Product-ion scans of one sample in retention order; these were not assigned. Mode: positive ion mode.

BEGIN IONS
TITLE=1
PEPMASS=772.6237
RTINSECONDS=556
474.3486 8
457.2849 8
413.2676 13
364.3639 7
339.3464 13
338.3400 100
321.3202 30
303.3050 25
256.2198 16
255.2104 54
254.2477 12
185.1324 13
174.1348 17
173.1323 73
END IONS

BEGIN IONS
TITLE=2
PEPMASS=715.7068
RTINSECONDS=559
365.3615 31
364.3573 100
353.3608 23
352.3571 88
270.2801 15
END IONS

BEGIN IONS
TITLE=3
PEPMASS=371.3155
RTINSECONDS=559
358.1554 5
313.3306 26
312.3272 100
281.2532 5
270.2877 6
207.0801 6
203.1778 5
203.1448 4
199.9690 8
END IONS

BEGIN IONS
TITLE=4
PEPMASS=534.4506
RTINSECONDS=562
532.3561 7
471.5564 8
372.2982 29
371.2941 100
353.2892 9
343.3010 19
333.2542 8
317.2838 9
299.0647 8
205.1236 10
203.1062 8
193.1911 7
191.1057 21
187.1124 10
END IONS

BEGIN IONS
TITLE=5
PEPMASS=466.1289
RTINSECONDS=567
464.4106 24
464.3522 100
447.2567 18
397.2712 37
385.1373 19
365.3597 39
285.1289 37
270.1132 35
268.1228 19
258.0033 19
240.2318 23
211.0932 18
210.0927 18
181.0859 16
END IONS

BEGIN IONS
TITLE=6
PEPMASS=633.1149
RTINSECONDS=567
469.1265 6
468.1275 16
467.1326 26
466.1290 100
363.0680 6
362.0663 13
361.0585 11
299.1415 9
270.0029 5
END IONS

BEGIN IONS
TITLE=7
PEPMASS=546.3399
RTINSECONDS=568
495.3712 14
494.3651 20
372.2097 22
371.2081 32
314.1534 11
260.1306 11
251.0502 12
228.1027 9
208.1009 12
207.1026 16
206.0998 91
192.1475 15
191.1421 100
175.1103 19
END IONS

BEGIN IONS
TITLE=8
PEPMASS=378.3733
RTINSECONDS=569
378.3750 100
376.3484 9
296.2932 40
278.2826 11
269.1601 11
261.2732 8
241.2314 9
239.1759 8
209.0471 8
200.1927 9
198.1909 13
184.1740 8
181.1535 10
177.1731 9
END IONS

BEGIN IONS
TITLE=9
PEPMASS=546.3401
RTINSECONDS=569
526.3817 16
494.3651 25
461.1836 13
385.3085 16
377.1927 21
371.2028 18
314.1635 17
251.0479 21
229.1049 16
214.0910 16
206.1007 61
192.1458 21
191.1417 100
173.1341 15
END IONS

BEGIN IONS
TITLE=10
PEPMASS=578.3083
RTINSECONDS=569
578.3068 100
524.2545 5
523.2448 7
522.2494 23
500.2662 5
474.2452 13
413.2920 4
296.2082 6
295.2055 7
248.2099 4
247.2029 12
219.1742 4
217.1589 8
191.1423 4
END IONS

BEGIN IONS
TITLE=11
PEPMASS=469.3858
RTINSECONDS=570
469.3873 100
467.3404 3
466.4318 4
390.3132 4
389.3156 8
373.2556 2
328.0955 2
281.9056 2
270.1122 2
268.2650 5
248.9611 2
240.2346 5
228.0997 2
213.0811 2
END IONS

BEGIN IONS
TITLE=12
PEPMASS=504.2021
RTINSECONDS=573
504.1978 14
377.1845 5
373.3112 5
337.2110 5
330.0935 9
253.0543 5
252.0506 24
251.0467 100
192.1451 5
191.1454 9
END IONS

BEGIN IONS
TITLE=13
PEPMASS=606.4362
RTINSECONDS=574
546.4138 7
435.2881 6
434.2888 28
416.2758 4
388.2846 6
323.1687 19
322.1646 100
304.1547 29
277.1602 6
276.1581 37
262.1408 6
258.1536 6
END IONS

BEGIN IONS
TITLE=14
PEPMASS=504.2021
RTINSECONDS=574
377.1850 11
373.3133 5
253.0524 4
252.0512 18
251.0462 100
END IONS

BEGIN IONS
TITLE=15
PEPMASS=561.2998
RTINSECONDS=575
395.3189 7
395.2942 7
394.3142 37
377.1888 29
360.3236 8
312.2356 8
310.3120 8
296.2128 16
295.2089 100
252.0500 6
251.0456 43
248.2095 11
247.2056 40
189.1633 8
END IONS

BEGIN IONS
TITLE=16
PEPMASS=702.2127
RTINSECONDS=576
429.0877 12
373.0764 9
361.0310 13
360.0263 10
359.0273 47
357.0695 28
356.0721 35
355.0707 100
341.0157 15
299.0623 50
285.0093 30
281.0511 20
266.9991 14
223.0620 22
END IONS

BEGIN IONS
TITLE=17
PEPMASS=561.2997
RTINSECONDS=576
528.3675 15
503.3282 15
468.3549 14
395.3186 24
394.3119 35
377.1876 52
310.3067 25
296.2144 38
295.2089 100
278.1721 15
251.0452 89
248.2066 15
247.2043 46
189.1643 33
END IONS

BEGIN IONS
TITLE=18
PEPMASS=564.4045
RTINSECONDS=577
377.1852 19
311.3133 18
310.3080 94
309.3263 13
299.3059 25
295.2079 16
283.2814 14
282.2769 100
278.1761 21
259.2398 12
251.0460 52
189.1635 27
178.1701 11
177.1636 35
END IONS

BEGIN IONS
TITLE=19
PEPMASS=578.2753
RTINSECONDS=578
524.2092 12
523.2167 33
522.2140 89
466.1502 17
357.1178 14
356.1143 54
316.0819 22
300.1663 7
300.0542 6
299.1631 22
243.1027 6
208.1423 14
207.1375 100
189.1297 6
END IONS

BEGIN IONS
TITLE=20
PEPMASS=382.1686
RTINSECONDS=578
201.9631 13
200.9683 15
199.9656 100
166.9839 6
END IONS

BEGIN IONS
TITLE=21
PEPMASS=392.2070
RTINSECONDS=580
392.2044 60
353.2599 14
307.1643 10
290.2485 9
282.2234 21
277.0621 12
238.1674 10
225.0491 11
204.0570 12
169.9900 31
169.0080 10
167.9924 100
END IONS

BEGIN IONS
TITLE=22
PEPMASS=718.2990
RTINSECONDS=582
553.3074 6
552.3161 13
551.3134 43
385.3272 25
384.3255 100
384.2809 5
383.2798 18
366.3741 6
352.3564 7
303.1027 7
302.2485 5
302.0897 7
204.1736 5
END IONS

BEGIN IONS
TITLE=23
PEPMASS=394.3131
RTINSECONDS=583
392.3889 100
392.2990 12
392.2152 20
382.2472 13
311.3114 32
310.3104 36
287.2755 12
275.2721 12
273.2236 11
270.2882 25
256.2560 17
233.2253 13
175.1081 14
168.9937 13
END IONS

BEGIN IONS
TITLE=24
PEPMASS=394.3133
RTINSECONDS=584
392.3878 100
311.3109 5
310.3111 27
293.2838 12
275.2733 9
219.2070 5
END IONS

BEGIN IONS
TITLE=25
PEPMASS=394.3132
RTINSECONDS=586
392.3885 100
392.2010 11
311.3094 12
310.3076 29
293.2836 15
275.2751 9
240.2248 5
226.2540 5
212.1976 5
198.1850 7
167.9928 6
END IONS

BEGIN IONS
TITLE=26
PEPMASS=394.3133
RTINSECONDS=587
392.3893 100
392.2078 29
311.3107 6
310.3092 27
305.2169 5
293.2790 7
292.3047 8
269.2977 7
254.2453 5
227.0384 5
199.9650 23
195.1745 11
184.1676 7
178.1678 5
END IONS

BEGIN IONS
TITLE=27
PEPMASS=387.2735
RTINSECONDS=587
308.2985 16
304.1833 12
261.2393 24
252.2319 13
243.2322 25
241.1824 13
231.9355 11
225.2179 16
222.1804 11
203.9551 100
202.9592 38
201.9622 66
168.9789 18
166.9846 23
END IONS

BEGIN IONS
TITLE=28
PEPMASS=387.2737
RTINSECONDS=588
362.1170 10
307.1521 10
305.2522 10
281.0632 14
231.9410 15
216.1023 14
204.9684 17
203.9596 56
202.9652 76
201.9644 100
200.9654 14
193.0746 16
169.9806 28
166.9861 16
END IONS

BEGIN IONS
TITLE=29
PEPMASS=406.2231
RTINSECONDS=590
406.2215 100
404.3874 7
404.2933 21
403.3969 4
376.3126 4
330.2195 6
322.2099 10
296.2090 4
281.1885 4
198.1848 4
175.1159 4
169.9890 10
168.9997 9
167.9940 98
END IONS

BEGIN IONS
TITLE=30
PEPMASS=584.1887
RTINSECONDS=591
567.4604 15
566.4573 31
419.1999 15
418.2066 26
417.2035 100
337.1304 7
336.1270 7
335.1239 40
307.1269 6
282.1878 23
245.1107 26
185.1006 6
END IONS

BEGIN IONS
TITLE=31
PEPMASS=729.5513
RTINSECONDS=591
550.4872 11
414.2895 12
413.2859 19
396.2822 33
395.2797 100
387.2755 16
370.2656 18
369.2629 95
325.2811 20
299.2552 17
251.2344 28
243.2306 12
233.2271 27
225.2192 14
END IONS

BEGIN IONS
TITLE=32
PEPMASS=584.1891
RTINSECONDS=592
567.4605 9
566.4572 27
502.2747 10
419.2091 6
418.2042 33
417.2026 100
336.1276 8
335.1241 47
283.1883 4
282.1890 18
245.1110 22
END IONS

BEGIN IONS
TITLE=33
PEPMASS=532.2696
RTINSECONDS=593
532.2660 100
512.4066 13
477.2145 29
476.2088 54
364.3095 10
362.3397 36
316.0782 49
295.2084 18
251.0424 17
240.1459 15
239.1430 58
228.0958 11
213.0803 14
197.0952 29
END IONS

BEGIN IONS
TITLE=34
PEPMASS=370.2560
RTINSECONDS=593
370.2557 100
314.1941 3
300.1784 6
289.0828 20
286.1644 4
285.2973 5
284.2949 2
272.1473 10
260.1450 3
232.1174 3
230.0991 3
204.0841 4
202.0695 2
199.9646 4
END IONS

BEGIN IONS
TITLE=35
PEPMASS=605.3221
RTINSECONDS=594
603.4871 7
603.4494 15
437.1947 10
404.2143 27
355.1146 25
354.1033 9
302.1784 11
259.1248 9
213.0159 45
194.9270 9
182.0521 8
181.0452 100
177.0877 9
170.9691 47
END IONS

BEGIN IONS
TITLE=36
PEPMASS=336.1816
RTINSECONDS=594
336.1841 6
334.3075 7
334.2402 5
257.2627 10
256.2621 100
227.0542 5
224.1257 7
168.9989 9
167.9928 47
END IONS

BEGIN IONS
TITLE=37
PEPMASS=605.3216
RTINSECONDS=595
603.4423 6
531.4332 6
404.2138 5
397.1508 8
396.1457 23
255.0567 6
213.0169 35
194.9286 9
191.1415 6
182.0459 12
181.0436 100
172.9655 6
171.9719 5
170.9708 50
END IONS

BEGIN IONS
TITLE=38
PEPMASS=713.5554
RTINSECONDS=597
547.3569 15
400.2726 32
399.2686 100
398.3016 15
397.2961 69
356.1194 11
341.2645 11
327.2855 17
327.2499 18
300.2560 13
299.2581 95
253.2566 17
235.2406 11
201.0757 13
END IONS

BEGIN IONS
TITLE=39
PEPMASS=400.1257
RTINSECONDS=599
398.3512 26
398.2766 8
306.1845 9
273.2222 8
232.9365 16
231.9394 94
202.9651 21
201.9613 100
200.9691 27
199.9665 35
168.9778 19
167.9923 19
167.0174 8
166.9859 78
END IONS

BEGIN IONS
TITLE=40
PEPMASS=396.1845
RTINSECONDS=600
394.3456 26
201.9619 12
200.9671 10
199.9652 100
166.9850 9
END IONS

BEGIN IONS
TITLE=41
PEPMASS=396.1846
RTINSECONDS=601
394.3424 12
201.9604 14
200.9685 10
199.9656 100
166.9852 9
165.9758 4
END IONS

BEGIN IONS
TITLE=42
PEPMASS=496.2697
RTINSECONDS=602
494.3775 19
467.3418 35
466.3280 82
465.3616 56
464.3185 23
438.3354 27
424.3336 20
285.1299 32
284.1273 54
271.0805 20
270.0706 23
268.0943 21
236.0151 20
167.9941 100
END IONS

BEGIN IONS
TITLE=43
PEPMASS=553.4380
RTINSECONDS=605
550.6296 6
472.3244 4
282.2859 4
273.1205 6
192.1470 8
191.1421 100
END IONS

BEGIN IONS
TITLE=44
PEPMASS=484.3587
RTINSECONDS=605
484.3524 9
482.3649 8
481.3607 7
451.3445 10
270.1136 21
246.0891 6
241.1153 4
221.1145 12
220.1116 100
207.1149 8
END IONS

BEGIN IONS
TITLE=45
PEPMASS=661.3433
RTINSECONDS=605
661.3427 44
583.2985 53
558.2809 60
557.2802 96
552.3442 46
535.2112 50
491.2357 56
479.2346 95
457.1635 57
453.2174 42
431.1348 75
353.0963 65
303.2310 53
257.2246 100
END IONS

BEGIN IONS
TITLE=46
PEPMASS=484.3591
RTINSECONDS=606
484.3525 12
482.3567 5
482.3270 5
481.3526 21
451.3377 4
271.1164 9
270.1107 15
246.0896 7
242.1080 5
221.1153 22
220.1124 100
208.1242 5
207.1168 14
203.1275 5
END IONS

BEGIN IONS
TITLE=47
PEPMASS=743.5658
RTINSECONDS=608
741.4619 12
647.4266 17
578.2438 14
401.2928 17
396.2900 24
395.2794 51
384.2827 26
383.2822 100
325.2722 20
269.2397 13
251.2378 14
240.2386 12
239.2348 19
221.2249 21
END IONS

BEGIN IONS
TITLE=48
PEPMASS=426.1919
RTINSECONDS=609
426.1897 52
424.3701 27
424.3235 52
424.2289 33
423.3638 37
370.1312 32
357.1135 29
356.1161 100
315.0761 26
314.1881 21
314.0675 90
292.3305 19
203.1451 23
175.1468 20
END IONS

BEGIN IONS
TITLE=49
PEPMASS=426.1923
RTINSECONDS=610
426.1939 28
424.3613 10
424.3203 100
406.3717 10
370.2487 11
368.4024 8
368.2606 18
367.2569 10
356.1142 27
355.2299 11
314.1899 8
301.0510 8
284.1992 11
213.1799 9
END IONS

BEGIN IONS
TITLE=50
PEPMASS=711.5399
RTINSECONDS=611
629.2299 16
396.2803 22
395.2779 85
369.2636 65
368.2012 12
353.2687 16
327.2528 25
326.2748 13
325.2728 44
300.2634 22
299.2576 100
288.9895 10
251.2360 13
233.2264 12
END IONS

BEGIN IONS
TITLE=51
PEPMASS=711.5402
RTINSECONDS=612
546.2465 25
424.2667 32
396.2786 26
395.2796 88
369.2627 51
353.2708 23
327.2521 29
326.2790 11
325.2729 82
300.2571 12
299.2575 100
278.1382 12
251.2375 14
225.2206 19
END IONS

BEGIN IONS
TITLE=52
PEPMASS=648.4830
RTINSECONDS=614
646.2559 100
535.3356 17
490.3539 25
434.2943 22
379.2348 16
378.2304 16
350.1582 46
323.1743 15
322.1620 16
304.1549 51
287.1454 17
286.1435 47
215.0436 17
190.1219 18
END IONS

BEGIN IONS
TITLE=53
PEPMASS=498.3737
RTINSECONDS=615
496.5228 12
496.3368 30
467.3378 17
466.3335 28
465.3675 30
464.3487 36
439.3339 11
373.1885 11
300.1347 17
284.1295 29
270.1105 14
224.1064 11
208.1219 17
207.1165 100
END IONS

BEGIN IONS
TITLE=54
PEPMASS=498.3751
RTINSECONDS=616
496.3577 12
495.3682 12
466.3381 7
465.3644 17
464.3696 8
438.3317 9
364.2846 10
351.2919 8
284.1289 13
270.1048 9
241.1076 14
228.1030 10
208.1201 14
207.1160 100
END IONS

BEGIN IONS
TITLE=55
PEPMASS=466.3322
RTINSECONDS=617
466.3318 100
464.3470 3
451.3177 4
435.3160 5
283.1204 3
270.1091 4
257.1002 5
256.0955 5
255.1191 3
254.1148 7
242.1151 7
241.1111 4
241.0705 4
227.0874 3
END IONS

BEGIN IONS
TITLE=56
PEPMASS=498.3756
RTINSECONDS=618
496.3672 4
466.3598 6
465.3534 7
364.2803 4
284.1282 10
270.1096 7
269.1062 5
223.1109 5
208.1200 20
207.1165 100
END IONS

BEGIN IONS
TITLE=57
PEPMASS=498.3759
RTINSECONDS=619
465.3621 6
284.1241 6
241.1061 12
239.0895 6
208.1197 13
207.1165 100
END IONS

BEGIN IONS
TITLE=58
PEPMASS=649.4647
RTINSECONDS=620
649.4644 100
647.4492 38
590.4432 6
589.4413 18
537.3371 10
536.3297 6
535.3245 15
477.3115 8
423.2013 5
305.1718 4
294.1335 5
215.0462 13
213.0738 14
195.0651 5
END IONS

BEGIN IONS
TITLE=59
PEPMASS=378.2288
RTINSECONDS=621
378.2296 10
376.2801 18
375.3422 8
375.2842 10
364.2006 5
316.1146 6
298.3115 37
297.1413 8
295.2723 6
280.3012 4
205.1239 7
186.1845 6
169.9899 11
167.9936 100
END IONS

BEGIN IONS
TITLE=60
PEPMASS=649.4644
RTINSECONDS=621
649.4634 100
647.4504 41
590.4454 15
589.4417 26
538.3389 7
537.3362 12
536.3314 12
535.3254 21
477.3144 7
423.1989 6
294.1340 5
215.0828 5
213.0754 25
195.0652 5
END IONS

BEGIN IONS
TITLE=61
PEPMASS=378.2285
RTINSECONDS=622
376.3498 8
375.0184 18
359.1747 11
298.3055 7
298.1575 11
296.1482 12
280.2385 4
228.1733 14
218.0126 9
214.0730 11
171.0244 15
169.9904 13
167.9926 100
END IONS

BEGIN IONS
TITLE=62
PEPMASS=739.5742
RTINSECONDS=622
398.2987 7
397.2953 24
395.2822 6
325.2721 18
309.1520 14
308.1496 100
306.1330 7
290.1382 15
288.1261 7
280.1537 11
262.1433 7
244.1334 8
234.1511 5
216.1382 5
END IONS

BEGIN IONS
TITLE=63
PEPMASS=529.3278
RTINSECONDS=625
527.3894 7
526.3908 11
496.3649 4
495.3886 6
494.3651 7
466.3359 5
452.3477 7
432.2195 4
431.2284 25
430.2216 100
403.2298 16
402.2277 45
285.1347 4
167.9958 8
END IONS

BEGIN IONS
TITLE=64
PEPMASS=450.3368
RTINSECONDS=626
450.3362 100
436.3215 3
435.3116 4
432.3266 2
365.2327 1
265.1403 1
255.1172 1
254.1178 3
253.1052 2
241.1043 1
240.1029 19
239.0908 2
228.0990 3
227.0939 8
END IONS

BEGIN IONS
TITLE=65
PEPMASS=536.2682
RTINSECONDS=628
369.2822 8
313.2176 5
297.2061 4
296.2112 18
295.2099 100
261.2228 4
225.1270 5
END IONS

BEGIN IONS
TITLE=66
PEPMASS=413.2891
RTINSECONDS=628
397.3031 5
397.0991 5
369.2530 6
338.3409 5
330.2883 9
314.2081 5
287.2416 7
272.2477 5
257.2643 7
256.2631 100
242.2063 5
238.1634 8
237.1601 9
204.0847 7
END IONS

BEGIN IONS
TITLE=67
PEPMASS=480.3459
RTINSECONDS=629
480.3453 100
462.3389 9
460.3102 6
451.3389 4
450.3294 9
449.3299 6
396.4171 3
284.1280 4
283.1187 8
270.1104 13
257.1005 3
254.1181 7
241.1067 9
167.9916 5
END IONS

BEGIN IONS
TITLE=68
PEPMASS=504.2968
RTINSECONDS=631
451.3416 10
415.3754 7
414.3777 10
284.2972 7
264.2395 6
263.2388 20
251.0438 9
245.2267 18
238.9883 5
221.2268 6
191.1024 4
168.9958 16
168.0244 6
167.9939 100
END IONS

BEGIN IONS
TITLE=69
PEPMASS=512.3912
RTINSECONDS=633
509.4103 9
480.3389 11
478.3632 12
469.3667 9
457.2332 10
452.3431 12
449.3713 11
378.2995 17
360.2894 11
284.1243 14
254.2541 18
244.1714 9
239.0870 11
207.1155 100
END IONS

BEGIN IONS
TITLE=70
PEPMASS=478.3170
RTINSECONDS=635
478.3140 28
475.3830 35
475.3337 34
462.3140 44
461.3095 39
460.3016 100
452.3497 26
451.3418 33
450.3413 45
396.3008 27
284.1297 58
241.1083 50
171.0003 31
167.9940 98
END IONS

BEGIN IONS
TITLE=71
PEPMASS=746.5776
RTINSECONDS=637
534.9750 16
413.2951 19
398.2959 18
396.2837 17
395.2759 100
388.2725 19
387.2787 27
370.2641 23
369.2579 78
327.3095 15
325.2741 25
317.1147 14
233.2178 23
225.2218 14
END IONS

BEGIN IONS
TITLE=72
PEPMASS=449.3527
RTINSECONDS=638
449.3532 100
447.3622 2
447.2915 2
434.3237 1
419.3145 1
418.3369 1
405.9553 1
401.4207 1
400.2549 1
254.1197 4
238.1103 5
212.1071 1
168.9931 3
167.9954 12
END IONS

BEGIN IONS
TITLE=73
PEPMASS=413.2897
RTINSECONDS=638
411.4379 28
410.4216 5
395.3704 4
331.1544 6
323.2688 6
286.3043 6
285.2986 30
284.2905 100
233.2271 12
206.1016 11
END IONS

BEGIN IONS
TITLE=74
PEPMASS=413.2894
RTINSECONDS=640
413.2933 10
411.2991 8
410.4345 20
356.1338 9
333.1215 10
332.1263 22
331.1295 100
330.9337 7
327.2904 8
320.2595 6
285.2935 12
284.2909 32
233.0218 10
232.0171 12
END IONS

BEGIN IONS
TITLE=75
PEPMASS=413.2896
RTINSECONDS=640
411.4358 11
410.4362 23
340.3566 9
333.1277 14
332.1306 15
331.1288 100
285.3018 7
245.0207 4
233.0193 11
END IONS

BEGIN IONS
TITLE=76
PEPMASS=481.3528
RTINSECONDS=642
481.3547 100
466.3255 4
451.3349 21
450.3377 44
448.3178 5
349.2840 4
285.1295 27
284.1268 89
270.1125 16
269.1030 15
268.1325 5
254.1142 7
241.1128 6
198.0939 5
END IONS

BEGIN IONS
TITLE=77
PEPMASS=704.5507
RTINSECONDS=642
701.4254 74
612.4913 76
595.3973 54
594.4103 100
263.1754 53
247.1490 56
222.1384 69
213.1651 62
209.1283 81
201.1616 93
197.1313 86
187.1481 90
185.1312 78
173.1349 63
END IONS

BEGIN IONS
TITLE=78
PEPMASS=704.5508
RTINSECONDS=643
613.4913 52
612.4918 57
595.4034 27
594.4014 100
337.2444 27
306.1359 25
274.1612 28
227.1827 40
223.1477 53
211.1505 45
199.1489 35
197.1339 64
185.1307 40
181.0988 26
END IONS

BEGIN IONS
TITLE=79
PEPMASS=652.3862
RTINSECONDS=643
634.5355 20
594.3719 31
593.3774 36
577.3367 18
551.3315 28
516.2551 38
467.2323 31
465.2174 17
453.2196 33
353.0955 16
327.0814 35
169.9898 25
168.9966 20
167.9944 100
END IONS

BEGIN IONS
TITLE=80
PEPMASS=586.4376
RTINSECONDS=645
531.3772 4
530.3779 23
475.3174 27
474.3116 100
419.2529 10
418.2495 28
362.1855 5
END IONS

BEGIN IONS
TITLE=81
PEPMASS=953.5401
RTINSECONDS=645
732.4142 38
731.4144 51
712.2758 11
711.2778 14
676.3541 33
675.3493 80
621.3002 10
620.2996 33
619.2873 50
565.2369 20
564.2354 36
563.2247 100
415.1805 22
406.1931 7
END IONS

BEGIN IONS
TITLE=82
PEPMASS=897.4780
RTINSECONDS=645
824.4097 6
731.4175 10
712.2614 7
711.2836 7
677.3393 6
676.3607 17
675.3524 52
620.2876 20
619.2893 49
565.2246 14
564.2228 27
563.2289 100
415.1808 11
396.4242 6
END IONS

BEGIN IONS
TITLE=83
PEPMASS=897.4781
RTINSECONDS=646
732.4398 6
711.2790 19
677.3711 6
676.3704 14
675.3536 60
620.2942 24
619.2922 56
565.2327 8
564.2307 43
563.2286 100
527.5033 6
416.1893 10
396.4205 12
205.1210 7
END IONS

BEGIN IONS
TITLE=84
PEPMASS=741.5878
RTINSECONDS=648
739.5233 23
632.3879 16
579.5332 17
538.4174 15
398.3019 28
397.2969 100
355.2801 27
328.3110 28
328.2887 41
327.2869 95
290.1377 15
289.1092 19
253.2541 22
187.0641 22
END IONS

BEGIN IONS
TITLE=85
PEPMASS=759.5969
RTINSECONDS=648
757.5717 26
415.3033 32
398.3136 24
397.2936 100
396.4248 29
356.0725 20
355.0674 71
327.2884 36
299.0631 26
271.2655 24
253.2530 27
235.2440 19
225.0441 23
223.0645 26
END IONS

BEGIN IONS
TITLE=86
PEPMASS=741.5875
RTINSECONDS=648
739.5345 15
511.2522 10
409.3140 11
398.3009 23
397.2939 81
395.2853 10
355.2887 22
328.2915 23
327.2905 100
299.0664 15
270.1533 10
235.2397 23
187.1148 11
183.0783 15
END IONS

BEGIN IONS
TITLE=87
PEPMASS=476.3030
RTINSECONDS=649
476.3012 45
465.3504 17
464.3421 23
448.3311 18
375.3246 24
338.9173 18
307.1137 25
288.2744 17
269.1405 36
268.1185 37
254.1036 85
201.1659 16
181.1211 16
167.9927 100
END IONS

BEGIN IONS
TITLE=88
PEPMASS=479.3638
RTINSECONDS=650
479.3629 100
464.3391 5
448.3453 2
447.3455 2
446.3307 1
284.1324 2
282.1361 2
270.1114 1
269.1265 5
268.1198 3
267.1163 3
255.1140 1
254.1057 10
168.9968 1
END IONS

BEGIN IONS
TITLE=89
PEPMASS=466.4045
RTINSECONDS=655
464.4117 15
464.3678 73
463.3669 100
435.3556 12
433.3369 14
282.1401 12
266.1403 11
255.1238 23
254.1183 77
250.1228 12
240.0924 13
239.1698 15
239.0948 11
191.1824 13
END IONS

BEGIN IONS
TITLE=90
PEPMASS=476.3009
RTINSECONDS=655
476.3019 42
474.4649 70
464.3921 12
464.3452 14
464.3154 21
429.2770 20
375.3369 13
366.1717 14
358.3545 12
357.3720 14
224.0207 18
196.1707 20
169.9938 16
167.9948 100
END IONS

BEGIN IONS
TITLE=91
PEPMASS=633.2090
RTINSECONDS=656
633.2070 19
631.4836 12
468.2233 18
467.2302 34
466.2247 100
410.1585 41
397.1505 19
396.1475 59
355.0997 14
354.0949 50
340.0830 36
299.2401 13
298.0357 10
187.1160 11
END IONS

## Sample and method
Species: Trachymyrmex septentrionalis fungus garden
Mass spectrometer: maXis
Method: C18 reversed phase, ESI, maXis Q-TOF
Extract: dichloromethane/methanol
Material: fungus garden
Dataset: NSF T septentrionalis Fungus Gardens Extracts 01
